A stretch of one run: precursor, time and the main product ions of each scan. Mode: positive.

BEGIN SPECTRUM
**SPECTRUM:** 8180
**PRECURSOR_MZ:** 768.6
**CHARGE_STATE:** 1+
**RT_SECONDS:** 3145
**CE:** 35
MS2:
• 589.4 999
• 571.4 231
• 337.4 80
• 733.5 38
• 309.3 37
END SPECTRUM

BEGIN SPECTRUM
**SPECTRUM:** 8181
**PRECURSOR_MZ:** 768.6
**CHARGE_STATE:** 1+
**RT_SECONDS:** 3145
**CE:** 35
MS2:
• 590.5 999
• 589.5 339
• 572.5 279
• 734.4 81
• 337.4 62
• 309.4 50
• 571.3 50
• 338.4 43
• 751.5 36
• 310.3 15
• 752.4 13
• 647.5 11
• 415.3 11
• 749.8 10
END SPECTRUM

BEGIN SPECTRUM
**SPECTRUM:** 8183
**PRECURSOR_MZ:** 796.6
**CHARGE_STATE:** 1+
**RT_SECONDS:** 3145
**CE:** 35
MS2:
• 589.5 999
• 571.5 382
• 337.4 168
• 309.3 100
• 497.6 30
• 491.5 28
• 477.4 18
• 339.4 17
• 515.5 13
• 335.3 12
• 311.3 12
• 505.4 11
END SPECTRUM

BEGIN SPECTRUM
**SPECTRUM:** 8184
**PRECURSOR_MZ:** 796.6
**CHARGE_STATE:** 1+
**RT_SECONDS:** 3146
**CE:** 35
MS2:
• 590.5 999
• 572.5 447
• 589.5 304
• 571.6 145
• 337.2 137
• 338.4 83
• 309.4 79
• 310.2 37
• 498.6 32
• 491.5 22
• 506.5 21
• 311.3 20
• 340.3 16
• 478.4 15
• 492.6 14
• 312.4 11
• 480.5 11
• 497.4 11
• 505.3 11
• 449.5 10
END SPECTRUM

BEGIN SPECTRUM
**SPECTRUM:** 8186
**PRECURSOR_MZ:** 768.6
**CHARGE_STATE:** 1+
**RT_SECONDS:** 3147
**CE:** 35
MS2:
• 589.4 999
• 571.5 237
• 337.3 88
• 733.3 57
• 309.3 35
END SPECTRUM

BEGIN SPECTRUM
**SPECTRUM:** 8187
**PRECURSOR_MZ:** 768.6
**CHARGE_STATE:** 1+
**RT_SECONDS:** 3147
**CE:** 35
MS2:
• 590.5 999
• 589.6 289
• 572.6 263
• 338.4 74
• 734.5 72
• 571.8 71
• 309.2 41
• 751.8 37
• 733.7 25
• 337.4 24
• 310.2 23
• 752.5 18
• 750.9 16
• 477.6 16
• 716.4 15
• 336.6 12
END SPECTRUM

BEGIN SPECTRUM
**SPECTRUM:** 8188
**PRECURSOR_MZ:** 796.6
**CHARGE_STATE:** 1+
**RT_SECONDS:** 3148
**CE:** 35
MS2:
• 589.5 999
• 571.5 392
• 337.3 160
• 309.3 89
• 497.5 36
• 339.4 22
• 491.5 17
• 477.5 17
• 515.6 16
• 479.5 16
• 505.5 16
• 335.4 15
• 311.4 13
END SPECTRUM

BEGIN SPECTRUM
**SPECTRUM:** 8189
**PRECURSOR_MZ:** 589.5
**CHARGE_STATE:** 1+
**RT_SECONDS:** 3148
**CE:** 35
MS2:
• 571.5 999
• 497.4 288
• 491.4 132
• 515.4 124
• 477.5 111
• 505.4 73
• 479.4 65
• 533.5 36
• 337.4 35
• 553.5 31
• 463.5 30
• 519.5 30
• 311.3 29
• 335.4 26
• 417.4 25
• 339.4 24
• 473.5 24
• 487.5 23
• 459.4 22
• 309.4 19
• 431.4 19
• 261.3 19
END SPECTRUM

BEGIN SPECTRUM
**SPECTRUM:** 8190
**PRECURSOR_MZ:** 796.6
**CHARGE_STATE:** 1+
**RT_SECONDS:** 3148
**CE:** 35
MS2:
• 590.6 999
• 572.6 342
• 589.5 265
• 571.7 147
• 338.2 117
• 337.3 91
• 309.4 74
• 310.3 49
• 498.6 29
• 336.6 26
• 339.4 20
• 492.5 17
• 516.6 15
• 734.5 14
• 480.5 14
• 340.5 13
• 335.2 13
• 491.6 11
• 392.2 10
END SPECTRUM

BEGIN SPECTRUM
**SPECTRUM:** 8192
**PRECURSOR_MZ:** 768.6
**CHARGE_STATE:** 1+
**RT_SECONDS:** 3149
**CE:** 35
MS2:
• 589.4 999
• 571.5 232
• 337.3 87
• 733.4 46
• 309.3 40
• 751.2 15
END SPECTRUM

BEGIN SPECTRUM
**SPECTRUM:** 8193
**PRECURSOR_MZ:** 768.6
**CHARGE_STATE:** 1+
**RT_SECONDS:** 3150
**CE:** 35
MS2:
• 590.6 999
• 589.6 288
• 572.5 250
• 734.4 107
• 337.3 75
• 571.5 71
• 752.2 33
• 309.3 27
• 310.5 25
• 751.4 24
• 750.4 21
• 340.5 19
• 335.7 16
• 338.4 16
• 478.4 12
• 471.3 11
END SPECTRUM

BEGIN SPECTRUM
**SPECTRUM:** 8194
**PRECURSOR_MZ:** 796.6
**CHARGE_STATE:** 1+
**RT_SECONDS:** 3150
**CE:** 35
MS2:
• 589.4 999
• 571.5 398
• 337.4 180
• 309.3 101
• 497.5 29
• 491.5 24
• 339.4 18
• 477.4 17
• 505.4 15
• 311.4 14
• 733.4 13
• 335.3 12
• 479.5 12
• 515.3 10
END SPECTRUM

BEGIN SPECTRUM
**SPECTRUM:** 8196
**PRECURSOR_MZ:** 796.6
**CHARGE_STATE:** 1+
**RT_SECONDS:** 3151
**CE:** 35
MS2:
• 590.6 999
• 572.5 403
• 589.5 292
• 337.4 119
• 571.5 93
• 338.3 84
• 309.3 73
• 310.3 48
• 498.5 21
• 492.6 19
• 478.4 15
• 477.6 13
• 335.4 13
• 312.3 12
• 480.5 12
• 364.4 11
• 336.4 11
• 363.3 11
• 505.8 10
END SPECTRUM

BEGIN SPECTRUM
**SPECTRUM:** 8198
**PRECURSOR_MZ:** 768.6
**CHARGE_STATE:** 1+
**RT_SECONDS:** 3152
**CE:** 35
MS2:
• 589.4 999
• 571.5 244
• 337.3 90
• 733.4 44
• 309.3 37
• 751.1 11
END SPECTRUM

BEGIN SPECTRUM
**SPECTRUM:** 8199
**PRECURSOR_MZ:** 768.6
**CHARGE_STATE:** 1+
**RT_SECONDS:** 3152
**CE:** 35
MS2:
• 590.5 999
• 589.6 331
• 572.5 248
• 734.4 148
• 571.6 81
• 337.3 49
• 751.4 44
• 338.4 43
• 750.5 39
• 406.5 25
• 309.3 19
• 497.8 19
• 752.1 17
• 716.4 16
• 310.3 15
• 570.8 15
• 506.4 12
• 643.8 11
• 648.8 11
• 405.6 10
END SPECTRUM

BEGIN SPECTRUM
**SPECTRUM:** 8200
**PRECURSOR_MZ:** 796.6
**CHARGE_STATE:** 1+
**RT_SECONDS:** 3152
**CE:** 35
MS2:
• 589.5 999
• 571.5 346
• 337.4 172
• 309.2 90
• 497.4 39
• 491.4 23
• 505.5 22
• 311.3 17
• 339.3 16
• 479.4 13
• 335.4 11
• 477.4 10
END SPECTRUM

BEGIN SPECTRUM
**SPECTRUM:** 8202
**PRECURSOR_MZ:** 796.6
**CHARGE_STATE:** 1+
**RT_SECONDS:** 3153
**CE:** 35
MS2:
• 590.5 999
• 589.6 456
• 572.5 382
• 337.2 133
• 571.6 119
• 309.3 111
• 338.4 97
• 310.4 47
• 498.5 29
• 506.2 23
• 478.4 19
• 311.3 19
• 571.0 18
• 480.5 17
• 497.6 16
• 492.5 16
• 491.6 16
• 335.5 16
• 462.2 15
• 516.5 14
• 734.5 14
• 312.3 10
END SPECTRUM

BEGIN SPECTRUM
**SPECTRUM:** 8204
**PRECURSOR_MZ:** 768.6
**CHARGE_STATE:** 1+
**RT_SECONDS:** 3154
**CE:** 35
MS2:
• 589.5 999
• 571.5 217
• 337.3 92
• 733.3 44
• 309.3 40
• 751.0 13
END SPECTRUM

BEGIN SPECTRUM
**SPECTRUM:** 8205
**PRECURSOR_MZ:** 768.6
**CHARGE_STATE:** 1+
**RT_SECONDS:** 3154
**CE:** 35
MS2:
• 590.6 999
• 589.6 298
• 572.5 260
• 571.6 73
• 752.0 62
• 337.2 53
• 734.0 49
• 750.9 46
• 338.4 39
• 309.6 37
• 734.6 25
• 492.4 21
• 310.2 17
• 752.7 16
• 750.2 14
• 339.8 12
• 308.5 10
END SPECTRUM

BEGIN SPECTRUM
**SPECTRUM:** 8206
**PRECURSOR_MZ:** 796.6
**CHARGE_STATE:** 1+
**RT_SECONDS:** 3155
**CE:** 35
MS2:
• 589.4 999
• 571.5 398
• 337.4 149
• 309.3 100
• 497.5 32
• 491.4 26
• 339.4 20
• 335.4 17
• 477.4 16
• 311.3 15
• 479.5 14
• 515.3 12
• 505.5 12
END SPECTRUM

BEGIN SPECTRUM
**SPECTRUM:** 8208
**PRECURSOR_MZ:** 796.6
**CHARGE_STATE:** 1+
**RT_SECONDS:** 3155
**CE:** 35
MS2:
• 590.5 999
• 572.6 386
• 589.6 378
• 337.3 125
• 571.6 123
• 338.3 117
• 309.3 74
• 310.3 59
• 498.6 35
• 506.5 14
• 480.3 14
• 497.9 14
• 492.3 14
• 339.2 13
• 491.5 12
• 516.5 12
• 478.4 12
• 515.3 10
END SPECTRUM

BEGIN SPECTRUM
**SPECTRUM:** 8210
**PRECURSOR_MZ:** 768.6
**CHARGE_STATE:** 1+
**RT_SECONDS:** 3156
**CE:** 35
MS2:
• 589.4 999
• 571.5 235
• 337.3 89
• 733.4 48
• 309.3 35
• 751.1 16
END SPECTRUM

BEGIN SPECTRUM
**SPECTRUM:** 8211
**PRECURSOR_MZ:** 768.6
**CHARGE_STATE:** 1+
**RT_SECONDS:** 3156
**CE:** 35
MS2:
• 590.5 999
• 589.6 338
• 572.6 261
• 734.4 66
• 571.6 60
• 337.2 43
• 338.3 37
• 309.4 29
• 310.4 23
• 752.1 20
• 751.5 15
• 737.4 13
• 498.4 10
END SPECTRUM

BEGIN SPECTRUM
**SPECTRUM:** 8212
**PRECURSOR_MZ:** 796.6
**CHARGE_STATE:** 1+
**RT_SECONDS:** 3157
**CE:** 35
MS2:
• 589.5 999
• 571.6 421
• 337.3 166
• 309.3 94
• 497.5 36
• 491.4 28
• 477.3 21
• 505.4 20
• 339.4 19
• 311.4 19
• 479.6 16
• 515.6 15
• 335.3 14
END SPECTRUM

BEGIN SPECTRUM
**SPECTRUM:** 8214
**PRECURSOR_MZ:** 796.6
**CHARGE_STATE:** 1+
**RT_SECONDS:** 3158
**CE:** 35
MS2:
• 590.5 999
• 589.6 389
• 572.5 358
• 571.7 177
• 337.3 151
• 338.3 114
• 309.3 92
• 310.3 45
• 498.5 33
• 492.5 28
• 491.6 24
• 478.4 19
• 477.5 19
• 516.5 18
• 480.6 18
• 340.4 16
• 497.5 16
• 311.3 14
• 339.4 11
• 734.6 11
• 335.3 10
END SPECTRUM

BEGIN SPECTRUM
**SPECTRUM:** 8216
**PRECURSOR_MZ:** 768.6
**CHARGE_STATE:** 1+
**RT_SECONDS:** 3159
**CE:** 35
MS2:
• 589.4 999
• 571.5 226
• 337.3 83
• 733.4 50
• 309.3 35
END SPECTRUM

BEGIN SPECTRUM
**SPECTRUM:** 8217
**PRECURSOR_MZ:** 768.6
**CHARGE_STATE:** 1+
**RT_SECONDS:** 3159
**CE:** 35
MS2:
• 590.6 999
• 590.0 526
• 572.6 342
• 734.3 93
• 571.5 78
• 588.9 70
• 337.3 70
• 752.3 38
• 716.5 38
• 338.5 31
• 751.7 28
• 632.6 26
• 392.3 23
• 711.6 21
• 659.8 21
• 310.2 19
• 446.4 15
• 339.5 13
• 340.3 13
• 370.9 13
• 723.8 11
• 309.5 10
END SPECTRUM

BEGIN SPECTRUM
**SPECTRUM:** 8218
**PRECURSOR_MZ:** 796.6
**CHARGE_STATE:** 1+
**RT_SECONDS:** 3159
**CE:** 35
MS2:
• 589.5 999
• 571.4 376
• 337.3 152
• 309.4 95
• 497.5 37
• 491.6 20
• 477.4 20
• 515.5 18
• 339.5 18
• 311.3 16
• 335.4 16
• 479.6 15
END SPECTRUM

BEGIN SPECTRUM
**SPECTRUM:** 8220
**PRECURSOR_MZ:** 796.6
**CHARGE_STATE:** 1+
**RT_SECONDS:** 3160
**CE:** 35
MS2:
• 590.5 999
• 572.6 342
• 589.5 272
• 571.7 126
• 337.3 112
• 338.3 74
• 309.4 65
• 310.4 42
• 498.4 38
• 506.6 19
• 492.5 18
• 516.4 17
• 505.7 17
• 478.4 15
• 491.5 15
• 480.5 15
• 336.4 15
• 308.7 14
• 477.6 14
• 235.4 11
• 340.5 11
• 497.6 10
END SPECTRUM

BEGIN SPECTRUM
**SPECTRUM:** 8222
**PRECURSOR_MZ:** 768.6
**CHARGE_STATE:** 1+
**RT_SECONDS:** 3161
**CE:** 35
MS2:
• 589.4 999
• 571.5 242
• 337.4 86
• 733.3 53
• 309.4 41
• 751.0 14
END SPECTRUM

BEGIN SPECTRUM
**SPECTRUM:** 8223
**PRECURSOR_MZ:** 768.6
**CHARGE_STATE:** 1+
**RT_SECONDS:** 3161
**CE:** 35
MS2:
• 590.6 999
• 589.7 293
• 572.5 252
• 337.3 85
• 571.4 85
• 338.3 68
• 734.5 52
• 751.0 52
• 752.1 38
• 749.3 31
• 310.4 27
• 309.3 26
• 716.7 25
• 662.9 18
• 513.3 18
• 492.6 15
• 333.8 14
• 352.4 14
• 279.9 14
• 537.6 13
• 733.4 13
• 752.9 12
END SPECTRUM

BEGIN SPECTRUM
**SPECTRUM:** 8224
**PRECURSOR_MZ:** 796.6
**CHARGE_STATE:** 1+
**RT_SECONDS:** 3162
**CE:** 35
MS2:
• 589.5 999
• 571.5 394
• 337.3 171
• 309.3 113
• 497.5 32
• 491.6 26
• 339.4 25
• 477.4 18
• 505.5 15
• 479.4 14
• 311.3 14
• 515.5 13
• 335.4 13
END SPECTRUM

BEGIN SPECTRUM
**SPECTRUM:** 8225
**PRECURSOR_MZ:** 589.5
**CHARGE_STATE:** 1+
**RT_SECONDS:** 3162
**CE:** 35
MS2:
• 571.4 999
• 497.6 304
• 515.5 133
• 477.4 111
• 491.6 107
• 505.5 86
• 479.6 58
• 553.5 38
• 533.5 36
• 463.5 33
• 311.4 32
• 337.4 31
• 519.6 30
• 403.4 29
• 417.4 28
• 339.5 27
• 335.3 26
• 487.5 25
• 307.3 25
• 317.4 22
• 473.4 22
• 309.4 22
END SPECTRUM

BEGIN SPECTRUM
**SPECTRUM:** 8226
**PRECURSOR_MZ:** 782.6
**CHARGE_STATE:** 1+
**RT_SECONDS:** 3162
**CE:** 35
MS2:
• 589.5 999
• 571.5 348
• 337.4 174
• 309.3 117
• 497.5 32
• 477.4 28
• 515.5 19
• 339.4 19
• 505.4 16
• 491.5 15
• 311.3 13
• 335.3 13
• 733.2 13
END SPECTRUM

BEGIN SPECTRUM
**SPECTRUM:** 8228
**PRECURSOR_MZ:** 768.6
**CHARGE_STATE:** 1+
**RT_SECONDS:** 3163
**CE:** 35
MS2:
• 589.4 999
• 571.4 228
• 337.3 89
• 733.3 51
• 309.3 48
• 590.3 13
• 751.3 10
END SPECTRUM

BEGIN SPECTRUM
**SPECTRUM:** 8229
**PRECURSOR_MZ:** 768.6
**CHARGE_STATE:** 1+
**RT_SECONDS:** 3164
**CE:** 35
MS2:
• 590.6 999
• 572.4 219
• 589.4 203
• 337.3 84
• 338.4 67
• 734.5 52
• 751.6 37
• 310.3 35
• 571.4 32
• 667.7 26
• 768.8 18
• 309.3 16
• 504.4 15
• 750.5 15
• 688.3 15
• 492.8 14
• 709.6 13
• 434.1 12
• 491.8 11
• 724.4 10
• 627.0 10
END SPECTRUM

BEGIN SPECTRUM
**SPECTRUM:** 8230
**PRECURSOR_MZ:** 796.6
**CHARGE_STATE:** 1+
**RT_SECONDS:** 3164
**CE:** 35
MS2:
• 589.5 999
• 571.4 405
• 337.3 174
• 309.4 116
• 497.6 34
• 491.5 24
• 505.5 21
• 339.4 19
• 477.5 14
• 311.4 13
• 335.4 13
• 515.6 11
END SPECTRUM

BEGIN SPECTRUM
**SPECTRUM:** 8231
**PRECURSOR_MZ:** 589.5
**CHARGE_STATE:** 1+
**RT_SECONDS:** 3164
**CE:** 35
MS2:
• 571.5 999
• 497.6 272
• 491.5 167
• 515.4 116
• 477.4 102
• 505.4 82
• 479.5 70
• 463.4 41
• 553.6 39
• 533.4 35
• 337.4 32
• 473.5 28
• 311.3 27
• 417.4 27
• 309.3 26
• 487.4 26
• 335.3 24
• 389.4 24
• 339.4 23
• 531.5 22
• 496.9 21
• 403.4 21
END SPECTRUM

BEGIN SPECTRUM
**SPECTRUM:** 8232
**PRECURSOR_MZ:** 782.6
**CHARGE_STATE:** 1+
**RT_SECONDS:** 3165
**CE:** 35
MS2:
• 589.4 999
• 571.4 357
• 337.3 180
• 309.3 115
• 497.5 38
• 477.4 23
• 311.2 23
• 515.4 16
• 335.4 14
• 491.5 13
• 339.5 12
• 733.2 11
• 463.4 11
• 505.7 10
END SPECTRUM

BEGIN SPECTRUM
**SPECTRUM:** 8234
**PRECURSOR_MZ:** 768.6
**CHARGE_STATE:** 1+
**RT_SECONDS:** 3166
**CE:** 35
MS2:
• 589.4 999
• 571.4 243
• 337.3 86
• 733.2 55
• 309.3 43
END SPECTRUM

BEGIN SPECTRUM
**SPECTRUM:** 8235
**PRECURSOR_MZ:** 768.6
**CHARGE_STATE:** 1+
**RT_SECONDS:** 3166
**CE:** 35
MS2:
• 590.6 999
• 572.5 247
• 589.4 234
• 571.5 64
• 338.4 53
• 337.4 52
• 751.8 45
• 750.7 40
• 733.7 39
• 734.4 34
• 678.9 22
• 749.6 21
• 716.5 21
• 752.8 21
• 310.4 20
• 668.0 16
• 233.3 16
• 397.4 15
• 519.3 15
• 628.4 14
• 415.3 13
• 491.5 13
END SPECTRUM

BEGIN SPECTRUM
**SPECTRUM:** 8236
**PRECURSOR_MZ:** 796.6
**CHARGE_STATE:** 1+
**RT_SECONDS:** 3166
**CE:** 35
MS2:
• 589.5 999
• 571.4 343
• 337.3 151
• 309.3 86
• 497.5 34
• 491.5 27
• 339.4 20
• 477.5 19
• 335.4 18
• 311.2 14
• 515.3 12
• 505.4 12
• 733.2 11
• 479.6 10
END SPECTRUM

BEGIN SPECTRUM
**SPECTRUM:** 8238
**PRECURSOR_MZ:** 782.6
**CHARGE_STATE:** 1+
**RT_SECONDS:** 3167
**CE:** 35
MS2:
• 589.4 999
• 571.5 428
• 337.3 158
• 309.3 95
• 497.6 26
• 491.4 26
• 339.4 16
• 335.4 16
• 515.5 16
• 479.6 15
• 311.3 14
• 477.4 13
• 505.6 12
END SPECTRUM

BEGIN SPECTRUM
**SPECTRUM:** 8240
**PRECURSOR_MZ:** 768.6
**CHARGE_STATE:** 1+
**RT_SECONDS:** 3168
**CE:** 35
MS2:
• 589.4 999
• 571.5 237
• 337.4 88
• 733.4 50
• 309.4 38
• 339.3 10
END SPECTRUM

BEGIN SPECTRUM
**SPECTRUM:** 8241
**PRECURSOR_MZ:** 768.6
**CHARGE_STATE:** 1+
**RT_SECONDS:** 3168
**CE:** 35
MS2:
• 590.5 999
• 572.6 269
• 589.4 172
• 751.6 95
• 338.2 60
• 309.3 54
• 337.3 49
• 310.6 46
• 571.5 44
• 734.3 39
• 750.8 25
• 670.0 25
• 492.3 22
• 477.4 22
• 741.8 19
• 500.5 18
• 530.4 18
• 472.7 17
• 724.4 17
• 666.1 17
• 478.1 16
• 312.2 15
END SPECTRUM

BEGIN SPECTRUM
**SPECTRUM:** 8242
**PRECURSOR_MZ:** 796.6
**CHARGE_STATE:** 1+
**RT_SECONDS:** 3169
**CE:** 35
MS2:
• 589.4 999
• 571.4 399
• 337.4 179
• 309.4 104
• 497.6 36
• 515.5 27
• 491.5 20
• 339.3 18
• 479.5 17
• 335.4 16
• 477.5 15
• 505.4 14
• 311.3 12
• 733.2 12
END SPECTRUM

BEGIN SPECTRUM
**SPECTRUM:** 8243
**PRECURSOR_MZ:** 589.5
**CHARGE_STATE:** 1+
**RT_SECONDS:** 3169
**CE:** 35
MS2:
• 571.5 999
• 497.4 278
• 515.4 127
• 491.5 127
• 477.5 99
• 505.5 72
• 479.5 62
• 533.5 45
• 553.5 35
• 473.5 34
• 311.3 31
• 463.4 31
• 339.3 29
• 487.5 28
• 337.4 27
• 359.4 27
• 519.5 26
• 335.3 23
• 403.4 22
• 353.3 21
• 459.3 20
• 531.5 19
END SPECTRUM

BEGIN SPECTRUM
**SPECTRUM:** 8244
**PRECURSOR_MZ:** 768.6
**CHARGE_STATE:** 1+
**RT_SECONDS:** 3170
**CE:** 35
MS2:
• 591.5 999
• 590.5 256
• 589.5 226
• 573.6 198
• 408.3 197
• 477.6 185
• 385.1 157
• 493.8 156
• 337.5 150
• 415.3 150
• 313.2 139
• 635.9 138
• 707.3 133
• 650.2 131
• 681.8 121
• 473.4 120
• 474.1 116
• 692.4 112
• 689.4 108
• 575.4 102
• 484.9 98
• 311.3 98
END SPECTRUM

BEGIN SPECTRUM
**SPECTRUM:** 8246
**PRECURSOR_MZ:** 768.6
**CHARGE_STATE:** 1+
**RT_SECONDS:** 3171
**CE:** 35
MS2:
• 589.4 999
• 571.5 241
• 337.3 87
• 733.3 54
• 309.3 35
• 751.2 15
END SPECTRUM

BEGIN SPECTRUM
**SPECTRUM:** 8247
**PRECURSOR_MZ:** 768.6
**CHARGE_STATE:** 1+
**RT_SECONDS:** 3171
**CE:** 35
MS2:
• 590.5 999
• 572.5 228
• 589.4 165
• 751.5 111
• 571.2 109
• 734.4 88
• 464.3 68
• 634.8 65
• 337.4 58
• 338.3 45
• 626.7 44
• 415.3 40
• 688.0 40
• 668.1 37
• 738.3 37
• 713.8 31
• 245.6 30
• 450.5 29
• 504.4 27
• 309.2 25
• 468.0 24
• 454.4 23
END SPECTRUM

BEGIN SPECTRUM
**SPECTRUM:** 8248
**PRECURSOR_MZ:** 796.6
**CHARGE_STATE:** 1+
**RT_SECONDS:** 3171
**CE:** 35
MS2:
• 589.5 999
• 571.5 436
• 337.3 176
• 309.2 102
• 497.5 38
• 311.5 31
• 491.4 27
• 477.5 25
• 505.4 20
• 335.3 20
• 733.3 15
• 479.5 14
• 339.3 13
• 379.4 13
• 449.4 12
• 515.5 12
• 261.3 11
• 715.2 11
• 307.1 10
END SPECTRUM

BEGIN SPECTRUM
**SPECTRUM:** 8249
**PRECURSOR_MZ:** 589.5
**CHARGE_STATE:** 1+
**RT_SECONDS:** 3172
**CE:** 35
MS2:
• 571.5 999
• 497.6 266
• 491.5 130
• 515.6 127
• 477.4 117
• 505.5 75
• 479.5 65
• 553.5 48
• 496.9 44
• 335.4 44
• 473.5 35
• 463.4 34
• 339.3 34
• 417.3 33
• 533.5 30
• 309.2 30
• 385.3 29
• 337.4 29
• 519.2 28
• 307.4 26
• 349.3 26
• 311.3 26
END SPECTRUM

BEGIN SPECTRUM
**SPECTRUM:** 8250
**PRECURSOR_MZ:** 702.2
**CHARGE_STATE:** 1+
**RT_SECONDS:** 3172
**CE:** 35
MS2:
• 445.0 999
• 429.0 981
• 666.6 643
• 370.9 520
• 355.0 376
• 341.1 287
• 281.1 218
• 267.1 216
• 297.0 212
• 665.8 162
• 223.1 162
• 685.1 154
• 683.2 138
• 207.1 122
• 684.0 88
• 650.7 86
• 519.0 80
• 638.2 48
• 251.0 48
• 504.4 46
• 503.1 45
• 314.0 37
END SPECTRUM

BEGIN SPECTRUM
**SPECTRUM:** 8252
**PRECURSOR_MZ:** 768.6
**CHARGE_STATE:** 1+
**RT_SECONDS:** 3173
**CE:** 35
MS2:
• 589.4 999
• 571.5 218
• 337.3 72
• 733.5 47
• 309.4 38
• 732.8 11
END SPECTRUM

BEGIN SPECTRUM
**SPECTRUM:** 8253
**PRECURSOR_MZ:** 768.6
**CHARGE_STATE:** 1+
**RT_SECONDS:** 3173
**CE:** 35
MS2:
• 590.5 999
• 589.8 546
• 572.5 487
• 338.1 285
• 751.8 258
• 734.0 160
• 273.5 143
• 738.9 124
• 385.0 124
• 370.4 114
• 684.8 106
• 535.2 96
• 449.6 90
• 711.1 85
• 570.5 80
• 708.1 79
• 694.6 77
• 626.2 73
• 661.4 70
• 717.5 66
• 335.4 65
• 441.0 56
END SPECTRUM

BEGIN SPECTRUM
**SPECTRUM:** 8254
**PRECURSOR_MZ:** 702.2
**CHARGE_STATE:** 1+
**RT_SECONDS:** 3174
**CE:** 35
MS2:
• 429.0 999
• 444.9 859
• 666.6 603
• 371.0 497
• 355.2 273
• 281.2 189
• 341.2 149
• 683.5 147
• 267.2 134
• 223.0 134
• 685.3 116
• 665.6 102
• 297.1 100
• 207.2 65
• 314.5 58
• 684.6 50
• 518.9 47
• 504.3 40
• 251.0 36
• 249.1 31
• 503.0 28
• 354.6 28
END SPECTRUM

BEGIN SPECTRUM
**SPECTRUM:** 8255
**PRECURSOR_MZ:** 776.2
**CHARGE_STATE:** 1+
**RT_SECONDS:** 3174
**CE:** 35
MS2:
• 281.2 999
• 502.9 919
• 740.1 772
• 495.3 747
• 494.3 709
• 444.9 560
• 493.4 463
• 429.2 432
• 371.0 421
• 522.7 322
• 341.1 311
• 740.9 239
• 523.4 234
• 267.0 213
• 354.9 210
• 519.0 200
• 428.6 186
• 757.7 175
• 521.4 115
• 251.1 108
• 415.0 107
• 296.7 107
END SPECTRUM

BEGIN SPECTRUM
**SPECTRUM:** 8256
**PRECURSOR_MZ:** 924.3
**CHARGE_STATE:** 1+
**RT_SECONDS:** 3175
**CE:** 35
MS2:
• 888.0 999
• 428.9 746
• 888.6 609
• 355.2 361
• 444.9 257
• 341.0 197
• 907.4 157
• 370.8 139
• 325.0 115
• 906.6 110
• 842.4 90
• 905.7 90
• 880.6 52
• 645.1 51
• 750.3 47
• 838.8 45
• 668.2 41
• 281.2 38
• 542.4 37
• 702.5 37
• 776.5 37
• 781.8 34
END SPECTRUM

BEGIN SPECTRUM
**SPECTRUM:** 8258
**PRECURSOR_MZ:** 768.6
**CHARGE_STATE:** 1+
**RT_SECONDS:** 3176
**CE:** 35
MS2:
• 589.4 999
• 571.5 235
• 337.3 79
• 733.4 49
• 309.4 39
• 732.7 10
END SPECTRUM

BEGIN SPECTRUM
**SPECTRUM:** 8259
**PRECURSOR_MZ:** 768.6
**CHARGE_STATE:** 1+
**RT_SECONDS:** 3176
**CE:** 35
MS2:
• 590.5 999
• 572.6 500
• 751.3 483
• 309.3 194
• 734.6 165
• 312.6 162
• 520.5 146
• 493.7 140
• 221.6 121
• 589.2 121
• 447.2 115
• 488.5 115
• 635.8 109
• 734.0 107
• 546.1 106
• 738.6 101
• 269.3 94
• 492.3 91
• 752.5 90
• 415.0 90
• 338.6 89
• 672.6 87
END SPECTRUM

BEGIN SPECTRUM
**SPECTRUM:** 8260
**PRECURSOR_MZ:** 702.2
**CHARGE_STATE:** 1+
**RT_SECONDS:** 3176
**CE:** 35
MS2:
• 429.0 999
• 444.9 857
• 666.5 583
• 371.0 517
• 355.2 295
• 341.1 181
• 281.1 167
• 296.9 163
• 267.1 151
• 683.4 149
• 223.2 130
• 685.3 103
• 665.6 76
• 684.2 69
• 207.1 67
• 503.2 59
• 518.8 48
• 650.5 48
• 314.8 37
• 638.2 28
• 249.0 25
• 265.2 24
END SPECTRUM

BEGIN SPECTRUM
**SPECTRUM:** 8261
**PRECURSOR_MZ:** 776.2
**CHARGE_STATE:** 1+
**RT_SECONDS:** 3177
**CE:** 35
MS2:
• 740.3 999
• 281.2 755
• 503.1 608
• 370.9 580
• 495.3 570
• 494.3 554
• 429.1 352
• 518.8 309
• 522.5 257
• 493.2 245
• 445.0 233
• 523.5 219
• 267.1 210
• 355.2 192
• 341.0 173
• 502.4 165
• 521.7 106
• 757.3 105
• 297.2 102
• 496.5 100
• 758.8 90
• 759.5 85
END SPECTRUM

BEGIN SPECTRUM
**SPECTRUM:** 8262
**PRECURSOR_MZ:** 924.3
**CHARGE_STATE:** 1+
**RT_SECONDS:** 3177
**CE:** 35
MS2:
• 888.2 999
• 429.2 386
• 355.2 335
• 341.1 123
• 281.1 121
• 444.6 84
• 906.9 80
• 371.0 67
• 325.2 67
• 905.6 54
• 794.5 45
• 872.2 38
• 267.1 33
• 576.6 33
• 886.7 33
• 645.4 32
• 503.2 32
• 519.0 31
• 443.3 31
• 666.8 30
• 369.2 29
• 863.7 29
END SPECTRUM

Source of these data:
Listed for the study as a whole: Physcomitrium patens, blank sample
Instrument: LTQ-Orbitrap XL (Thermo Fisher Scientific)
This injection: strain: Gransden; organism: Physcomitrium patens; tissue: gametophore; treatment: 15N treatment
Data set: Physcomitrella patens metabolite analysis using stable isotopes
